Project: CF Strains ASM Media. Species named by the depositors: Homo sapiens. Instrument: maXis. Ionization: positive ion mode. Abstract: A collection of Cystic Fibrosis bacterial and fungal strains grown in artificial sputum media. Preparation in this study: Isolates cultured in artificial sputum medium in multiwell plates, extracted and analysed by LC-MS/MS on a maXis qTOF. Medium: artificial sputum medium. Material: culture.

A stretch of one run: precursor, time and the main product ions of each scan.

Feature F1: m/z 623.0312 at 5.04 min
540.0059 999
623.0311 776
475.9888 675
558.0214 625
393.9726 406
477.9851 399
455.9803 396
415.9667 269
81.0418 231
494.1284 219
149.0112 183
175.8664 180
311.9502 175
182.9808 166
539.6687 166
321.0324 161
478.9925 156
582.8776 156
276.9919 154
298.1443 154
413.9767 154
494.0135 154

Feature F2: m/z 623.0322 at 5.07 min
540.0050 999
623.0328 630
475.9959 416
393.9712 384
455.9840 326
558.0171 309
477.9865 289
415.9710 232
395.9566 189
189.0154 171
338.2027 167
584.8672 167
336.9791 165
269.9377 159
117.1564 154
209.1213 152
337.1584 152
191.9647 150
329.9768 144
309.9567 137
411.9893 137
457.9865 137

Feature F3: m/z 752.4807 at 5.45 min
266.1507 999
267.1533 245
509.3058 144
284.1645 126
365.2292 99
633.0588 91
168.0674 84
184.0714 81
605.1351 80
264.1436 79
397.2113 79
469.1804 77
122.1617 76
413.0428 75
508.8716 73
565.9568 73
510.3163 72
490.0009 71
530.7791 71
547.1104 71
101.0727 68
413.3256 68

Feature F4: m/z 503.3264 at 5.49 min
244.1690 999
260.1647 808
245.1704 213
261.1674 96
160.0755 67
130.9739 42

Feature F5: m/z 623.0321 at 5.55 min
623.0330 999
621.4189 980
540.0053 676
540.9990 290
455.9810 281
476.0061 213
477.9868 196
414.4579 163
413.9803 142
415.9709 142
351.9439 138
321.0678 135
353.9566 135
290.9289 131
342.8867 131
564.9451 129
333.9605 127
311.9483 125
590.3607 123
241.1340 121
390.9565 121
115.0764 119

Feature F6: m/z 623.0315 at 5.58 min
621.4196 999
623.0342 807
540.0062 458
475.9937 327
477.9868 226
455.9875 168
558.0146 157
331.9498 149
415.9694 141
329.9585 120
291.9369 118
541.0114 115
274.9318 114
393.9728 100
172.9759 94
290.9331 94
214.9973 92
393.9793 92
245.9361 91
371.2064 91
389.2017 89
393.9219 89

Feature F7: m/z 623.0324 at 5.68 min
540.0070 999
623.0372 965
477.9867 875
558.0193 393
621.4216 354
331.9531 337
413.9740 314
416.9785 280
289.9411 274
455.9828 274
309.2012 269
393.9686 257
456.9810 249
475.9935 240
103.9953 224
411.9996 215
282.2873 209
478.9976 209
145.0487 207
540.0912 192
375.2043 190
453.9901 187

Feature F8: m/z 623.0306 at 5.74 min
540.0043 999
623.0341 636
558.0168 363
477.9861 241
331.9529 210
282.2801 196
602.0109 170
287.9457 158
264.2750 147
413.9700 147
289.9389 145
621.4057 138
475.9918 136
393.9731 131
478.9869 122
455.9852 121
620.4150 119
225.2722 113
307.1736 111
283.2809 110
416.9709 108
129.1399 105

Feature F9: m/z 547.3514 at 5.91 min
274.1805 999
276.1894 134
275.1830 128
258.1899 69
159.0685 63
91.0559 58
175.0580 54
300.0282 53
354.2056 53
435.1302 52
142.1023 49
305.0694 48
204.0896 47
320.3311 47
541.0965 46
455.0918 45
369.1871 45
447.1879 45
115.9567 44
143.0850 44
488.2151 44
261.9502 43

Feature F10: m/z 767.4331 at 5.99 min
453.1866 999
454.1867 210
359.2298 134
335.2224 108
359.1538 69
455.1960 68
623.1403 68
355.2316 67
451.0342 66
140.9601 63
149.0161 62
151.0052 61
454.2569 57
453.0714 54
363.4385 53
432.2615 52
618.2374 51
454.0366 50
553.1438 50
264.2589 49
710.3262 49
450.1355 48

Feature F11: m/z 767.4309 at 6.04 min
453.1862 999
454.1917 292
455.1887 175
335.2192 140
264.2750 95
338.1074 95
453.2838 95
357.1898 94
407.2697 91
448.9635 91
301.6832 87
336.0059 87
136.0683 85
86.0967 82
452.1069 82
637.0663 82
133.0591 81
338.2353 81
352.1807 79
461.3339 79
337.2028 78
395.2328 78

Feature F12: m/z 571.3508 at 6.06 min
286.1804 999
287.1835 191
437.1981 103
191.0677 72
453.1827 64
115.9673 57
373.1660 56
272.2023 55
230.1826 55
175.0711 54
374.9114 54
391.2317 54
276.9190 52
291.3156 51
139.0736 49
279.1596 49
404.8222 49
164.1018 49
268.1735 49
413.0023 48
475.2061 48
298.1442 47

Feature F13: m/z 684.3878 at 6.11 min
270.1844 999
271.1881 225
437.1947 151
268.1673 125
438.1973 68
269.1710 44
439.2021 44

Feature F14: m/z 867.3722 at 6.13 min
453.1667 999
454.1693 430
455.1739 119
437.1885 98
438.1849 62
439.2143 62
151.1128 47
243.1324 44
453.0462 43
119.0857 43
219.1505 43
456.1689 43
716.9431 42
233.1025 41

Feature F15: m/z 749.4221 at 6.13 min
437.1927 999
335.2187 314
438.1966 311
439.1926 59
336.2215 47

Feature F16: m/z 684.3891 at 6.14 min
270.1855 999
437.1935 726
438.2006 414
271.1889 286
272.1976 223
268.1698 206
269.1684 198
439.1983 118
273.1972 100
129.1016 97
418.9789 94
164.9332 90
274.1871 81
426.2692 81
454.9776 77
270.2278 75
393.0390 71
272.8885 70
136.0707 69
231.1158 66
266.9057 66
431.4933 66

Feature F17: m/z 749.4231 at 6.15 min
437.1942 999
438.1952 322
335.2190 165
336.2228 93
439.1954 77

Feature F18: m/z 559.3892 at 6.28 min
288.1965 999
272.2000 948
270.1846 463
273.2036 230
289.1989 156
271.1907 71
274.2068 65
272.1565 57
272.2844 53
244.1718 48
290.2074 45

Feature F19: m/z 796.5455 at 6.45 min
796.5529 999
441.9823 416
210.9073 393
337.2382 387
178.1090 375
492.0803 335
599.4860 335
186.1024 323
315.1896 318
237.1104 312
288.1926 312
567.5660 312
126.0570 294
173.1329 294
662.9633 294
487.1364 289
174.8740 266
184.0688 266
390.8389 266
395.8735 266
750.2899 260
671.0182 254

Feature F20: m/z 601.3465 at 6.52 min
323.1584 999
324.1635 288
282.2795 160
322.2714 144
283.2805 70
323.2719 68
300.2946 47
339.2858 43

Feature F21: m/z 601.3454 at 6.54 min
323.1576 999
282.2790 488
322.2679 465
323.2742 129
305.2051 122
283.2792 116
301.1758 115
324.1580 108
252.2681 107
298.2073 91
93.0737 88
230.2580 87
134.9991 81
184.0794 81
96.0778 79
297.1633 78
264.2749 75
151.0051 74
217.2006 74
228.9729 74
335.1531 74
474.3008 74

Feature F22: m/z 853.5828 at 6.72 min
853.5920 999
438.1701 229
175.1340 207
242.1534 179
332.7008 177
544.7734 163
325.0764 141
294.1961 138
850.6427 138
808.9965 132
409.2011 130
731.4329 130
291.2067 127
433.2159 127
538.2003 124
227.9891 121
437.1804 119
481.2349 116
498.2456 116
590.1717 116
753.0190 116
785.1232 116

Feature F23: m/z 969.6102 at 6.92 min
673.3784 999
674.3799 410
675.3841 155
359.2755 43
319.2207 41
673.4938 40

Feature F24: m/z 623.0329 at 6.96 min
623.0340 999
540.0117 921
328.2283 476
455.9910 458
475.9872 425
558.0170 386
329.2310 335
327.3342 290
541.0198 275
570.3259 251
376.2448 248
542.0313 248
263.9263 236
110.1073 215
322.0948 212
369.1491 198
620.3697 198
264.2704 192
531.0543 192
124.9436 188
125.9911 188
227.9895 188

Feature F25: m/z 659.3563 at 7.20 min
365.1364 999
317.2076 521
366.1406 286
318.2124 224
126.0525 222
228.2086 184
227.2025 179
361.2362 158
151.9030 139
435.1510 139
359.2065 130
195.8955 126
315.1508 124
245.1064 122
616.9578 122
316.2386 120
361.1871 117
548.3062 117
281.1128 115
320.2244 115
560.3481 115
311.9933 113

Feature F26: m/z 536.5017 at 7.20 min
242.2849 999
243.2805 225
534.3035 201
362.1534 188
243.3059 159
301.1653 113
246.1287 108
133.0982 107
238.9905 103
409.2822 98
415.2517 98
428.3647 96
442.2958 96
365.1496 93
281.1728 91
353.2038 91
163.0773 90
355.2128 90
405.2025 90
125.0569 88
134.0447 88
261.2622 88

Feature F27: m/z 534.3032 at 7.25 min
242.2813 999
534.3018 300
531.3474 235
302.1358 216
116.0381 202
292.3040 202
474.2790 192
362.1626 170
151.1030 168
179.1106 163
218.1481 159
243.3029 151
282.0235 151
267.1655 149
344.1324 146
422.1746 142
474.3315 135
377.1629 127
443.1784 125
153.0543 120
205.0479 120
367.3333 120

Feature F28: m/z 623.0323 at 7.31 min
540.0114 999
623.0289 714
455.9859 497
558.0176 490
475.9865 467
540.9929 312
242.2870 266
131.0013 258
310.3139 258
523.4728 255
323.2625 251
352.1364 243
541.0378 243
271.9272 235
460.7966 235
526.2964 232
204.9825 228
329.9575 228
604.7054 228
166.0942 224
301.1383 224
313.0056 224

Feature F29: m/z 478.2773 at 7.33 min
341.3037 999
478.2749 455
95.0828 235
341.3442 145
310.3097 118
98.9832 88
155.0106 83
218.1509 83
293.1678 82
422.1665 80
419.2646 79
192.9574 77
463.2274 77
143.0066 74
419.3489 74
124.9346 72
414.3933 72
198.1584 70
359.2554 70
84.1125 69
342.3056 69
206.1566 68

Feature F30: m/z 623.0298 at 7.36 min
623.0288 999
558.0143 770
540.0087 684
475.9912 491
541.0072 437
495.9919 362
331.9566 344
329.9549 308
326.2548 290
541.0547 290
455.9955 269
274.9279 265
413.9781 261
125.9944 254
310.3101 254
247.9290 251
440.4122 243
189.1574 240
619.4683 240
345.1100 236
577.0577 236
396.2649 229

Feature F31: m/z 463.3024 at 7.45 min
463.3014 999
213.1158 144
254.1431 142
166.9843 122
135.1240 121
154.0667 121
166.9330 117
172.1118 117
248.1264 117
377.1842 117
128.0782 115
212.1303 113
214.8197 111
222.1890 111
115.0680 108
213.1361 108
461.6759 108
100.0879 106
123.0885 102
198.1445 102
199.0942 102
293.1713 102

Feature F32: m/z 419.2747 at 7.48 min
419.2746 999
293.1414 128
320.9961 121
192.0719 105
136.0798 97
270.2379 95
211.1438 92
240.0269 85
263.1740 85
203.1250 84
304.9719 84
249.9769 83
309.0296 81
333.1766 81
207.0192 77
134.0077 75
176.1036 75
191.9672 75
371.2435 75
289.0058 74
121.0616 73
293.1879 73

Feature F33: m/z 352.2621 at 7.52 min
352.2625 999
172.0754 456
159.0695 386
184.0736 241
198.0896 234
240.1378 227
160.0777 173
227.1285 161
163.1151 159
226.1499 154
82.0686 150
88.1039 145
200.1358 145
186.0884 143
80.0498 138
151.1174 138
165.1908 136
100.0659 133
336.2928 133
109.0978 131
200.1105 131
107.0499 124

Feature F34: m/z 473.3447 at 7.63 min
473.3477 999
362.1572 293
264.2716 280
84.0797 266
416.2728 246
179.0705 243
266.2692 226
355.2299 223
158.0621 220
192.0334 220
155.1021 216
168.0081 216
296.2354 210
139.0735 193
193.0899 186
360.1336 183
459.4101 183
136.1192 180
208.0732 176
299.0613 176
177.1260 173
378.1978 166

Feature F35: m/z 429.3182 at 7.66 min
429.3175 999
192.1435 139
107.0890 100
148.1097 97
355.3134 93
149.1348 89
301.3308 89
169.0815 84
231.0639 80
353.1921 80
183.0989 79
324.3183 79
315.1962 77
145.1035 74
152.9754 73
209.1037 73
255.9967 73
174.0546 71
262.9837 70
274.0220 66
289.1649 66
309.1308 66

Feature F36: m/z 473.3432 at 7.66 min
473.3459 999
195.0032 211
293.1572 148
278.1772 134
253.2751 130
190.1592 126
203.1392 124
145.1299 120
185.0353 120
471.6677 120
117.1175 118
401.1308 118
274.1866 116
471.3094 116
149.0571 114
201.1410 114
123.0376 104
254.1744 102
349.2395 102
213.0719 100
432.2112 100
123.1191 98

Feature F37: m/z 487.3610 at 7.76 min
487.3588 999
430.3046 161
246.1107 127
185.9912 125
295.0564 121
176.9939 119
333.0459 116
300.9069 112
331.2056 112
351.2563 112
148.0760 110
193.1149 106
307.8882 106
330.1573 106
372.2567 104
136.0776 102
82.9444 99
202.1066 99
256.2007 99
358.8223 99
471.3057 97
167.1076 95

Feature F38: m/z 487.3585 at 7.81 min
487.3592 999
480.3111 127
247.2469 125
210.1168 124
194.1991 119
306.9051 111
96.9859 108
155.8829 108
90.0664 103
94.0640 103
242.2897 103
332.3349 95
343.2106 89
472.3631 89
109.1041 86
147.1171 86
177.0942 86
193.0839 86
186.0588 84
233.1537 84
241.0783 84
468.2505 82

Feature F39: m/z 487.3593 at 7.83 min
487.3618 999
197.1326 140
239.0949 132
182.0058 127
211.0947 127
231.0459 127
285.2470 123
132.1000 111
210.1081 105
147.0786 102
256.1176 102
87.0417 100
136.0519 100
171.0803 100
180.1014 100
324.1453 100
408.2729 100
474.4045 98
209.9238 92
195.0671 90
370.2914 90
88.0386 86

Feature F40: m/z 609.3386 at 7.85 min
609.3395 999
307.1839 292
425.3908 214
345.2433 209
341.2874 166
103.0406 161
131.0079 150
223.0726 147
311.2570 147
307.2361 140
354.2990 140
469.2190 140
184.0697 138
265.2096 135
368.9807 135
479.1445 135
133.0705 133
313.2725 133
344.2390 133
346.2298 126
107.0459 123
168.0416 123

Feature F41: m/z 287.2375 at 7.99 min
175.0612 999
186.0545 388
146.0631 270
189.0728 263
176.0721 186
107.0871 181
105.0725 165
191.1558 162
147.0688 160
142.0786 139
174.0578 132
171.8015 129
274.1705 129
159.0748 127
156.1040 118
116.0680 115
187.0582 115
50.9869 113
186.0920 110
188.0658 101
148.0712 99
270.1826 99

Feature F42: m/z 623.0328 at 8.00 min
540.0062 999
623.0292 911
413.9709 349
477.9876 343
558.0153 258
475.9883 252
619.4263 249
620.8745 240
541.0238 234
411.9706 231
125.9989 225
265.2770 216
167.9412 209
393.9758 206
502.3325 200
94.0756 197
620.7507 197
191.9702 194
238.0265 194
605.6636 194
141.0687 188
327.3460 188

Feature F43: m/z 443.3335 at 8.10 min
443.3331 999
327.2563 139
348.2972 131
155.1023 111
278.9939 109
213.0868 108
254.0418 102
249.1860 98
166.9792 97
217.1862 97
377.2634 97
171.1352 95
181.9498 93
317.1621 93
135.1124 89
400.2402 89
95.0848 86
136.0823 86
215.1346 86
301.1209 86
324.2246 86
182.0517 84

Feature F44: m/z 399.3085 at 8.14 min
399.3053 999
91.0540 171
194.0636 128
383.2716 128
98.9833 126
105.0684 126
125.0035 122
264.9898 112
265.2635 110
343.2184 110
366.4071 100
153.0740 97
213.0548 97
147.1222 91
309.2607 89
279.1433 85
317.1620 85
223.0995 83
181.1355 81
131.0604 79
380.3158 79
264.2622 77

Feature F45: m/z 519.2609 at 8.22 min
519.2605 999
251.0470 194
307.1073 143
239.0581 136
136.0614 132
363.1635 123
133.9780 121
233.1874 121
331.3106 117
94.9724 112
222.0201 108
364.1786 103
409.1938 101
407.1858 97
342.1770 95
446.3520 95
471.4094 93
134.0999 92
307.2155 92
318.2214 92
78.9334 90
183.0642 90

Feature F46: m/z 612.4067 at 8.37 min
612.3983 999
215.1439 296
447.2961 293
505.3318 262
389.2424 251
438.2873 227
390.2535 210
244.1718 203
610.3677 201
610.4427 172
429.2864 159
350.1693 152
233.1768 148
291.0783 148
431.4889 148
157.0990 139
230.0863 139
325.2346 139
336.1402 139
422.2114 139
237.1073 135
244.1345 135

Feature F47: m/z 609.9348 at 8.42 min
447.2982 999
353.2706 989
175.1304 805
291.2176 800
389.2531 770
244.1616 724
233.1716 708
186.1228 545
505.3366 525
157.1205 520
349.2564 464
215.1404 413
552.3834 398
300.2386 387
186.1510 382
465.3437 382
235.1495 377
306.1991 372
177.1553 367
563.3688 362
175.1713 357
278.2474 357

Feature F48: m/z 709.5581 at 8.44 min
353.2659 999
379.2812 958
354.2690 309
380.2869 262
184.0729 82
381.2967 56
349.2737 41
355.2682 40

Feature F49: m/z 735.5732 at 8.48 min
184.0735 999
379.2821 924
380.2840 265
679.4170 144
591.5290 115
185.0753 66
382.2896 56
735.5708 54
592.5324 47
680.4267 45
732.5637 44
98.9872 42
187.0827 42
293.2099 42
353.3075 42
593.5486 41
86.0986 41

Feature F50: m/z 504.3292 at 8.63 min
504.3268 999
197.0802 553
181.1237 306
392.2001 234
335.2634 207
181.0885 186
335.1421 160
501.3761 155
502.3187 140
292.2595 139
165.0912 135
225.1597 128
133.0636 121
188.1062 118
136.0821 116
182.0514 114
203.0728 111
121.0415 109
199.0743 109
318.1288 109
153.0914 105
237.1301 105

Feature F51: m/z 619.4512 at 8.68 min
108.0856 999
175.1329 981
137.1056 860
264.2678 739
233.1771 642
425.3039 581
249.1357 539
615.2458 515
118.0953 503
348.4010 503
239.0921 496
251.1838 478
367.2671 472
79.0641 442
586.1234 436
117.0900 394
211.2193 394
616.3709 394
101.1327 388
263.1679 388
379.2815 388
261.1659 381

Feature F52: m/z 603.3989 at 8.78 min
603.3980 999
543.3770 399
409.2688 224
389.2035 214
301.1922 171
333.1428 166
431.2523 163
207.9989 162
325.2085 160
518.3279 153
390.1886 145
521.3915 145
491.2749 137
407.2126 132
397.3773 130
279.2098 129
223.1342 124
544.3896 124
181.1570 122
492.2714 122
295.3333 120
335.1808 119

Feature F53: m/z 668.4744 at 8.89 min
186.1253 999
117.0903 678
361.2051 647
233.1740 523
362.2150 503
215.1417 480
564.3788 445
291.2097 410
435.2838 403
495.3106 372
389.2477 360
351.2564 333
607.4285 318
98.8646 314
387.2357 310
648.6266 306
140.1047 302
95.0887 298
175.1313 290
182.0588 287
332.1811 287
505.3291 287

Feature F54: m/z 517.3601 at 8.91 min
517.3605 999
149.0604 732
515.3919 692
405.2328 436
456.3141 386
515.3539 321
303.1666 298
275.1745 270
267.1492 265
205.1184 262
283.1172 228
150.0616 208
248.1301 208
202.1264 197
323.8022 197
406.2371 197
163.1103 194
161.0629 191
248.0966 191
325.2562 180
344.2208 180
360.3490 180

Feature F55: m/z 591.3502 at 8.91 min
591.3508 999
235.1334 500
263.1265 345
589.3584 294
530.3402 253
588.3427 246
529.3170 212
588.5396 205
323.1015 198
528.3304 198
468.3177 191
281.1396 186
186.0482 183
283.1429 171
137.0952 169
234.1445 169
288.1555 169
495.4107 166
283.2600 164
479.2386 162
133.1142 157
260.1645 157

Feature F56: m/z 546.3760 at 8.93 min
546.3752 999
434.2481 384
435.2533 254
543.3948 123
322.1260 119
258.1451 108
276.1609 102
197.0839 99
179.0743 97
378.2246 95
225.0730 85
377.1978 85
325.0870 84
304.1524 79
489.3212 71
227.0899 69
544.3589 69
199.1166 68
207.0676 67
164.0739 63
168.8595 62
437.2137 62

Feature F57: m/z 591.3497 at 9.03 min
591.3506 999
235.1317 518
322.1613 362
263.1289 315
281.1375 301
176.1099 200
175.1133 196
305.1632 193
236.1374 188
531.3294 181
217.1286 159
293.1508 147
224.1057 142
363.2616 132
337.0921 130
309.3235 129
479.2214 127
370.6514 124
532.3340 120
207.1053 119
193.1232 117
210.9852 115

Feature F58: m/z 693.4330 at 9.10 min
693.4336 999
691.5010 419
689.4932 311
690.4973 260
551.5011 167
690.5707 157
577.5156 142
413.2634 140
690.4304 133
175.1308 130
552.5038 128
691.4589 114
264.2704 105
395.2691 105
521.3365 97
260.1672 94
312.2915 91
148.1146 86
85.1035 85
632.6184 84
662.6299 84
318.2316 82

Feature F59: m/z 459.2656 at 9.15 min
291.0799 999
347.1411 591
403.2020 493
404.2076 375
63.9453 164
313.2766 164
402.3311 162
456.3751 153
194.9815 145
163.1079 133
291.1153 133
247.0475 126
279.1469 122
285.1638 118
144.9962 114
330.1541 114
179.0257 112
349.1438 112
233.1511 108
264.2616 108
292.0800 108
229.0926 106

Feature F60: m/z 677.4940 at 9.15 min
663.4500 999
607.3914 539
137.1069 491
664.4567 448
175.1348 373
381.3044 294
551.3430 250
675.5035 228
233.1752 189
579.5200 184
577.5159 173
578.5211 173
674.4440 171
204.1541 166
108.0873 159
674.6025 159
117.0925 157
251.1932 155
263.2036 150
537.5116 150
562.3882 150
195.1508 148

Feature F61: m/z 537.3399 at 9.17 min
537.3358 999
264.2679 337
535.3218 325
282.2856 296
236.1331 255
265.2741 220
213.0786 204
423.1984 183
237.1146 174
426.2184 162
218.1207 160
425.2072 159
254.1383 146
523.5151 139
256.2626 137
363.1874 136
264.1282 131
167.0709 130
278.1413 130
238.1075 127
296.1457 125
522.5236 124

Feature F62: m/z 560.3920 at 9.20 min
560.3896 999
239.0883 445
448.2605 178
158.0298 164
305.2118 160
240.0907 158
215.1373 144
53.0427 140
451.2341 140
216.0889 131
260.1677 129
294.1659 129
392.3297 129
450.2745 127
181.0579 125
445.3193 125
331.1983 123
157.1215 121
303.2321 121
461.3512 121
222.1136 119
318.1280 119

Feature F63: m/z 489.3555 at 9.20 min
301.2127 999
211.1296 209
302.2175 184
489.3494 148
139.1135 92
84.0797 89
487.3592 82
167.0356 77
155.0725 75
165.1757 72
486.3975 72
320.2422 71
360.3149 70
244.2960 69
251.0532 69
112.1209 68
126.0056 67
282.1937 67
175.9060 66
378.1887 66
105.0297 64
278.1278 64
